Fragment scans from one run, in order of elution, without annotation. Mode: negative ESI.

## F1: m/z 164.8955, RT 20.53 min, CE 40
61.988:0.03;
74.991:0.09;
77.067:0.03;
116.999:0.03;
121.030:0.38;
136.053:0.04;
147.893:0.06;
149.010:0.69;
164.896:1.00

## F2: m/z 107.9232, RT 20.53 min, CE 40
90.924:0.16;
94.097:0.14;
99.926:1.00;
100.926:0.14;
107.926:0.13

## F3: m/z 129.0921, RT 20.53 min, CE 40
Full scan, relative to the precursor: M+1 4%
59.224:0.19;
70.626:0.19;
86.721:0.18;
113.215:0.20;
115.984:0.19;
119.970:0.24;
129.092:1.00

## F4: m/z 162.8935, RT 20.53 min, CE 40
56.995:0.02;
61.988:0.03;
101.024:0.03;
115.921:0.02;
116.921:0.59;
133.066:0.06;
145.891:0.07;
162.894:1.00

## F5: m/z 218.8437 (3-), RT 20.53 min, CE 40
54.793:0.15;
54.796:0.16;
116.929:0.13;
118.918:0.17;
186.854:1.00;
201.851:0.45;
204.864:0.43

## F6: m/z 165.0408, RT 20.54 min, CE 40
74.991:0.10;
91.022:0.06;
93.001:0.04;
121.030:0.48;
136.053:0.04;
147.893:0.10;
149.010:1.00;
165.041:0.21

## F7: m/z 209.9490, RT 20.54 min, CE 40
53.266:0.09;
61.988:1.00;
69.570:0.08;
70.214:0.09;
139.912:0.08;
162.549:0.09;
209.949:0.53

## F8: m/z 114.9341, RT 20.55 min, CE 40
94.911:0.02;
97.931:0.28;
114.934:1.00

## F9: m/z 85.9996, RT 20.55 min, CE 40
50.386:0.04;
55.927:0.04;
58.578:0.04;
59.338:0.04;
83.945:0.03;
86.000:1.00

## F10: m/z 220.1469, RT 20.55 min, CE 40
55.036:0.01;
55.044:0.01;
116.929:0.03;
148.053:0.06;
175.996:0.01;
187.853:0.01;
205.124:0.29;
205.866:0.01;
220.148:1.00

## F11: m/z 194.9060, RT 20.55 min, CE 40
107.014:0.03;
115.106:0.04;
117.929:0.09;
125.024:0.05;
135.009:0.30;
153.019:0.09;
160.893:0.05;
177.895:1.00;
178.903:0.14;
181.002:0.86

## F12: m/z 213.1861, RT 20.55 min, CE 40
50.009:0.04;
80.014:0.06;
81.927:0.05;
113.980:0.05;
171.204:0.05;
197.992:1.00;
198.996:0.05;
213.187:0.68

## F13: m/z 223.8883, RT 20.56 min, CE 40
61.988:1.00;
87.898:0.05;
131.835:0.06

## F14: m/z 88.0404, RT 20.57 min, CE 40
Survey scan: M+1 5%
52.602:0.31;
72.164:0.28;
88.040:1.00

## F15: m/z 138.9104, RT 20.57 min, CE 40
65.073:0.09;
109.025:0.13;
115.921:1.00;
138.910:0.53

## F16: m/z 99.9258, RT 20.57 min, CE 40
57.233:0.04;
61.894:0.04;
65.520:0.04;
99.926:1.00

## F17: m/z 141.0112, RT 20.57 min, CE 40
52.504:0.41;
91.927:0.35;
141.011:1.00

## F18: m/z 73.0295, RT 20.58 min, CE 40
61.145:0.03;
73.029:1.00

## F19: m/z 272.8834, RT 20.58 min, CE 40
61.988:0.08;
116.929:1.00;
254.874:0.03;
272.884:0.32

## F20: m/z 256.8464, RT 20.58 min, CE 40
116.929:1.00;
156.895:0.04

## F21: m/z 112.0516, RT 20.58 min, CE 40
81.266:0.11;
89.870:0.11;
99.253:0.12;
112.052:1.00

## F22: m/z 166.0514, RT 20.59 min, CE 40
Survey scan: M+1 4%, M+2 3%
79.957:0.57;
80.965:0.04;
136.053:0.02;
166.054:1.00

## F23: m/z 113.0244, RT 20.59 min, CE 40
51.313:0.03;
68.996:1.00

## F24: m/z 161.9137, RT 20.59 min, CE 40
115.921:1.00;
161.914:0.17

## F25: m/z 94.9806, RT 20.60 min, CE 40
55.181:0.04;
77.970:1.00

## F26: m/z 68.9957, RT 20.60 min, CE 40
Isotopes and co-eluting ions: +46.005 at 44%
51.183:0.09;
55.883:0.07;
63.881:0.07;
66.675:0.09;
68.996:1.00

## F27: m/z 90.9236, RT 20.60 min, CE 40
59.967:0.06;
74.991:1.00;
90.924:0.09

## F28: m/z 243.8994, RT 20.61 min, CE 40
61.988:1.00;
151.913:0.04;
197.907:0.26;
243.900:0.36

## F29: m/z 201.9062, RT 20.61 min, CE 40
116.929:1.00

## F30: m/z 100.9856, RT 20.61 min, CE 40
56.995:1.00;
73.030:0.57

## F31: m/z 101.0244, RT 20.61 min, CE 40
56.996:1.00;
73.030:0.93;
101.024:0.61

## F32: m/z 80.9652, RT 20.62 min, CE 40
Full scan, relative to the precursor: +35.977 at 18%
62.037:0.03;
72.021:0.04;
78.959:0.11;
80.965:1.00

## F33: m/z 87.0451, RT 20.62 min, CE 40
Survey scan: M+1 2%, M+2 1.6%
60.547:0.04;
68.715:0.04;
78.959:0.10;
87.045:1.00

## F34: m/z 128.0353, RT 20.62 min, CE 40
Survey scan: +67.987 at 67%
61.297:0.40;
71.600:0.44;
83.316:0.49;
128.036:1.00

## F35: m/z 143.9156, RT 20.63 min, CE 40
52.638:0.23;
53.605:0.26;
60.506:0.20;
66.877:0.24;
67.617:0.22;
98.328:0.23;
99.926:1.00

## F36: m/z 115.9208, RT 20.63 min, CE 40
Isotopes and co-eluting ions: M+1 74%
52.394:0.06;
64.736:0.06;
81.955:0.08;
82.605:0.07;
99.926:0.45;
115.921:1.00

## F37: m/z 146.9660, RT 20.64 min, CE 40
61.988:1.00;
81.277:0.08;
128.955:0.08

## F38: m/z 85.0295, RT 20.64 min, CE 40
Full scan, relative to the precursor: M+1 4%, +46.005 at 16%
63.766:0.24;
69.635:0.26;
81.022:0.29;
85.029:1.00

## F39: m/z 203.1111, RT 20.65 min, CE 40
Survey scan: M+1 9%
54.991:0.08;
61.988:0.11;
72.975:0.26;
78.034:0.08;
90.986:0.20;
117.929:1.00;
118.918:0.32;
121.069:0.09;
127.113:0.25;
203.112:0.20

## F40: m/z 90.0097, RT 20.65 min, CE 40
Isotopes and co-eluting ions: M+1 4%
59.765:0.01;
62.113:0.01;
72.925:0.01;
90.010:1.00

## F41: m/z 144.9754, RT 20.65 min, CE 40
58.159:1.00;
61.849:0.99;
67.563:1.00;
70.890:0.87;
100.321:0.92;
114.979:0.96

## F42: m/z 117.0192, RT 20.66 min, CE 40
99.926:1.00

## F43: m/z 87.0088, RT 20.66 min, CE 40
50.867:0.26;
53.906:0.24;
58.389:0.26;
78.959:1.00

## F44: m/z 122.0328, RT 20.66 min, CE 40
55.981:0.83;
56.719:0.93;
78.609:1.00

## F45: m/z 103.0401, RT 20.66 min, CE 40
79.145:0.98;
91.679:1.00

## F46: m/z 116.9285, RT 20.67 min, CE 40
100.926:1.00

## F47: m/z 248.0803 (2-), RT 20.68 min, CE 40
57.974:0.07;
61.988:0.35;
81.509:0.07;
81.794:0.07;
162.894:0.10;
176.995:0.08;
184.001:0.77;
184.505:0.11;
229.523:0.09;
248.080:1.00

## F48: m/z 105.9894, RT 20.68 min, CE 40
54.067:0.18;
59.996:1.00;
66.062:0.15;
66.066:0.15;
78.959:0.64

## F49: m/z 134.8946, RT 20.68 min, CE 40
99.926:0.04;
134.895:1.00

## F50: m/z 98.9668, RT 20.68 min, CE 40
53.296:1.00;
70.948:0.89;
74.693:0.86;
86.294:0.92;
92.945:0.93

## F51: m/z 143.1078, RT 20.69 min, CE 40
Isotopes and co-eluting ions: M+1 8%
63.496:0.19;
77.697:0.18;
79.321:0.21;
89.819:0.20;
91.759:0.20;
99.926:1.00;
101.582:0.22;
119.319:0.22

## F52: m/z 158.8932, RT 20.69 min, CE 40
59.915:0.02;
113.097:0.05;
115.076:0.04;
141.890:0.05;
158.893:1.00

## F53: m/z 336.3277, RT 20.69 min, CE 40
70.066:0.18;
77.036:0.17;
91.114:0.16;
115.921:0.18;
140.941:0.15;
197.856:0.22;
228.168:0.32;
274.882:0.22;
304.257:0.31;
336.327:1.00

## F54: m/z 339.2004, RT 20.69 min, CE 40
61.988:0.23;
79.952:0.09;
115.921:0.09;
116.928:0.14;
183.012:0.53;
199.851:0.48;
238.837:0.14;
321.791:0.09;
324.779:0.09;
339.202:1.00

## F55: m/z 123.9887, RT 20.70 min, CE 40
54.047:1.00;
89.160:0.88

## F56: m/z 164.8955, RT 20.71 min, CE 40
74.991:0.07;
91.022:0.04;
121.030:0.34;
136.052:0.03;
147.893:0.05;
149.010:0.80;
164.896:1.00

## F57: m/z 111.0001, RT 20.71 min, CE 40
51.045:0.13;
65.998:0.55;
111.000:1.00

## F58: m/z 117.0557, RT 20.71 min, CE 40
99.926:1.00

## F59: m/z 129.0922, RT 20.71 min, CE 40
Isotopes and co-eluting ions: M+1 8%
55.823:0.12;
66.308:0.13;
129.092:1.00

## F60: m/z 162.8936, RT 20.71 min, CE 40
56.995:0.03;
61.988:0.04;
101.025:0.02;
115.921:0.03;
116.921:0.57;
122.968:0.02;
133.066:0.07;
145.891:0.07;
162.894:1.00

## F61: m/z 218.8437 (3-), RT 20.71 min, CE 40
54.793:0.16;
54.796:0.20;
116.929:0.17;
118.918:0.14;
186.854:1.00;
201.850:0.49;
204.865:0.49

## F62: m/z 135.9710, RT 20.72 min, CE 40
101.116:0.31;
109.942:0.97;
135.971:1.00

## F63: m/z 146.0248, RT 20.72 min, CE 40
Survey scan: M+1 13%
54.635:0.23;
70.425:0.24;
104.944:0.26;
112.349:0.25;
113.684:0.25;
113.730:0.23;
146.025:1.00

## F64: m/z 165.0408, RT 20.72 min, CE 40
74.991:0.10;
79.896:0.04;
80.052:0.04;
91.022:0.05;
121.029:0.33;
136.053:0.05;
147.893:0.08;
149.010:1.00;
165.041:0.25

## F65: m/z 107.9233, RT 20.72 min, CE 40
74.533:0.09;
95.427:0.10;
96.279:0.10;
99.926:1.00

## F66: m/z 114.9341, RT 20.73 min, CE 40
70.472:0.02;
73.351:0.01;
73.534:0.02;
97.931:0.32;
102.169:0.02;
114.934:1.00

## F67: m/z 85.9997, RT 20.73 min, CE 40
55.284:0.04;
57.877:0.04;
58.749:0.05;
75.829:0.04;
86.000:1.00

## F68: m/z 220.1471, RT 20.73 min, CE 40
51.033:0.01;
55.036:0.01;
55.044:0.01;
116.928:0.02;
148.053:0.07;
187.854:0.02;
205.124:0.28;
220.147:1.00

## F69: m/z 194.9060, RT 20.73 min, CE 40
107.014:0.06;
116.929:0.06;
117.929:0.07;
125.024:0.04;
135.009:0.31;
153.020:0.15;
160.893:0.08;
177.895:1.00;
178.903:0.12;
181.002:0.94

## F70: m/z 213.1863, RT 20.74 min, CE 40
80.014:0.05;
197.992:1.00;
213.186:0.67

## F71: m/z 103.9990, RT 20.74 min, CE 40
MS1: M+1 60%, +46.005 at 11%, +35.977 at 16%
70.912:1.00;
94.006:0.95;
97.992:1.00

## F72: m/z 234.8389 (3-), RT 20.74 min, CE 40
177.093:0.04;
178.101:0.05;
190.849:0.25;
205.124:0.04;
208.861:0.05;
220.147:1.00

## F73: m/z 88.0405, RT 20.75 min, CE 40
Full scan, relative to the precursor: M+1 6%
73.651:0.33;
85.741:0.32;
88.040:1.00

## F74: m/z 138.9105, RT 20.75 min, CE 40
91.095:0.08;
109.025:0.16;
115.921:1.00;
138.910:0.67

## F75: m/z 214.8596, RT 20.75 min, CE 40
90.924:0.08;
114.934:0.32;
116.929:0.35;
165.109:0.03;
182.940:0.04;
188.018:0.03;
193.878:0.04;
197.857:1.00;
197.877:0.06;
214.860:0.64

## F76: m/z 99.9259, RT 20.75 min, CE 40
75.034:0.03;
75.648:0.03;
75.771:0.03;
87.223:0.04;
99.926:1.00

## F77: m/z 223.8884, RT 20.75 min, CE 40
61.988:1.00;
78.959:0.07;
87.012:0.05;
180.898:0.05

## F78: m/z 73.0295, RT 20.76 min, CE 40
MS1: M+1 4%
60.142:0.03;
69.171:0.03;
73.030:1.00

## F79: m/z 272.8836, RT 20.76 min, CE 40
61.988:0.08;
116.929:1.00;
236.863:0.03;
272.884:0.33

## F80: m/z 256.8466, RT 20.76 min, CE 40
99.926:0.04;
116.929:1.00;
156.895:0.05

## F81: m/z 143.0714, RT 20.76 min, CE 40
65.085:0.93;
84.948:0.90;
98.576:1.00

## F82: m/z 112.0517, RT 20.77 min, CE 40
52.693:0.15;
68.943:0.13;
112.052:1.00

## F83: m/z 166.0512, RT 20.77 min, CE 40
79.957:0.56;
80.965:0.04;
166.054:1.00

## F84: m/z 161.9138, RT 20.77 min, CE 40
115.921:1.00;
161.914:0.16

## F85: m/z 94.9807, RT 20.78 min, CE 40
67.858:0.03;
77.970:1.00

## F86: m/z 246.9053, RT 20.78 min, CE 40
61.988:0.04;
63.992:0.04;
79.035:0.04;
87.937:0.05;
89.033:0.04;
195.060:0.05;
223.133:0.05;
246.906:1.00

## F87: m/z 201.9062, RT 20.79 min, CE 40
99.926:0.04;
116.929:1.00

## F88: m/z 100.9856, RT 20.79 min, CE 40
56.996:1.00;
73.030:0.67

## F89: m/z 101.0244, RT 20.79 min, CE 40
56.996:1.00;
82.078:0.47

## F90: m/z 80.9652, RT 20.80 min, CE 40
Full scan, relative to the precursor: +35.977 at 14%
62.963:0.03;
78.959:0.06;
80.965:1.00

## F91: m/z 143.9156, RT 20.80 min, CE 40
60.754:0.16;
64.173:0.17;
93.188:0.15;
99.926:1.00

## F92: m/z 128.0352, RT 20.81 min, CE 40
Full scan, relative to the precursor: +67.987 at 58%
68.383:0.34;
68.917:0.35;
89.615:0.33;
128.036:1.00

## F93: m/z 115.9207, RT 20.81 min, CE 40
50.555:0.06;
50.686:0.06;
88.245:0.07;
89.504:0.08;
97.490:0.07;
99.926:0.39;
105.852:0.06;
115.921:1.00

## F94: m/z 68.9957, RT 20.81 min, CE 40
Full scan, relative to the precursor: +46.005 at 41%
68.996:1.00

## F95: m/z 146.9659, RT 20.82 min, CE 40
52.408:0.08;
61.988:1.00;
71.905:0.07

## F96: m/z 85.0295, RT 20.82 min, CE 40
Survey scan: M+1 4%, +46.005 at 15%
59.367:0.20;
65.366:0.18;
85.029:1.00

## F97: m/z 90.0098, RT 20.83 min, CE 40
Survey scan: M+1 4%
90.010:1.00

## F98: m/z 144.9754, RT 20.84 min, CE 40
51.044:1.00;
121.429:0.92

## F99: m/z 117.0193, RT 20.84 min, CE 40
99.926:1.00

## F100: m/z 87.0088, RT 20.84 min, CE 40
77.126:0.53;
78.959:1.00

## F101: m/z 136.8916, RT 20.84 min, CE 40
57.909:0.08;
65.001:0.14;
93.034:0.15;
117.017:0.10;
136.892:1.00

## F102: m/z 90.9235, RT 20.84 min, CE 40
59.967:0.06;
74.991:1.00;
90.924:0.10

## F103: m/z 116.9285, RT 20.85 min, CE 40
100.926:1.00

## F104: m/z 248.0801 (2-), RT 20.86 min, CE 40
57.227:0.07;
61.988:0.30;
176.994:0.08;
184.002:0.95;
184.505:0.09;
191.009:0.09;
201.900:0.07;
228.856:0.09;
248.080:1.00;
304.246:0.09

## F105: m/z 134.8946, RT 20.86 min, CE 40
80.952:0.04;
90.924:0.04;
96.949:0.03;
99.925:0.06;
107.050:0.05;
120.886:0.03;
127.084:0.04;
128.116:0.03;
134.895:1.00

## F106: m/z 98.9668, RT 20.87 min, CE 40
56.010:0.97;
83.113:1.00

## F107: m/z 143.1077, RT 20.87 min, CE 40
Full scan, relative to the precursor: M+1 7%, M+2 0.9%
89.499:0.33;
90.179:0.34;
90.488:0.42;
99.926:1.00;
111.777:0.41;
126.485:0.39

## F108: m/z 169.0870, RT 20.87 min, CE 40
125.097:1.00

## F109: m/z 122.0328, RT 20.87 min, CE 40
51.288:0.73;
55.452:0.80;
58.976:0.82;
71.101:0.80;
72.599:1.00;
73.258:0.80;
87.619:0.72;
94.030:0.89

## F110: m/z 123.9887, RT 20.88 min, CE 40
62.964:0.98;
70.016:1.00;
83.009:0.81

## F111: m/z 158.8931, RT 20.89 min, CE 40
78.959:0.03;
97.066:0.04;
101.047:0.03;
115.076:0.05;
141.890:0.05;
143.190:0.02;
158.893:1.00

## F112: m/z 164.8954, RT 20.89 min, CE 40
74.991:0.07;
91.022:0.04;
93.001:0.03;
121.030:0.31;
129.106:0.03;
147.893:0.07;
149.010:0.73;
150.033:0.02;
164.896:1.00

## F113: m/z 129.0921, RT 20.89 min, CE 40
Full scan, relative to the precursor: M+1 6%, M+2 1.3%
52.457:0.19;
53.058:0.23;
56.853:0.24;
88.513:0.23;
94.860:0.22;
101.547:0.20;
109.519:0.21;
129.092:1.00

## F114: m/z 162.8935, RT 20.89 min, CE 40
56.996:0.02;
61.988:0.03;
89.043:0.02;
101.024:0.02;
116.921:0.48;
133.066:0.08;
145.891:0.06;
147.081:0.02;
162.894:1.00

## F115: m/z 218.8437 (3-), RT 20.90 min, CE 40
54.793:0.18;
54.796:0.19;
116.928:0.20;
118.918:0.15;
118.927:0.12;
186.854:1.00;
201.850:0.54;
204.865:0.48;
218.846:0.46

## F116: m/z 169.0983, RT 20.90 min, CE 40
125.097:1.00;
169.099:1.00

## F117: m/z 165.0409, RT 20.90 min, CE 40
68.996:0.03;
74.991:0.08;
91.022:0.04;
121.029:0.38;
147.893:0.09;
149.010:1.00;
150.032:0.04;
165.041:0.19

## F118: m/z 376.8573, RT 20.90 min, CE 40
116.929:1.00;
276.233:0.09;
358.846:0.12

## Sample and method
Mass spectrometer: Thermo Q Exactive HF-X Orbitrap
Preparation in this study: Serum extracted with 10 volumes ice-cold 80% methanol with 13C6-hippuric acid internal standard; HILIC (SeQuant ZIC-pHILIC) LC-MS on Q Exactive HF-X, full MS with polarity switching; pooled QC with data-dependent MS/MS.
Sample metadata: method: negative ion data-dependent MS/MS; run type: pooled QC; material: Blood (serum); chromatography: HILIC; SeQuant ZIC- pHILIC (150 x 2.1mm,5um)
Study: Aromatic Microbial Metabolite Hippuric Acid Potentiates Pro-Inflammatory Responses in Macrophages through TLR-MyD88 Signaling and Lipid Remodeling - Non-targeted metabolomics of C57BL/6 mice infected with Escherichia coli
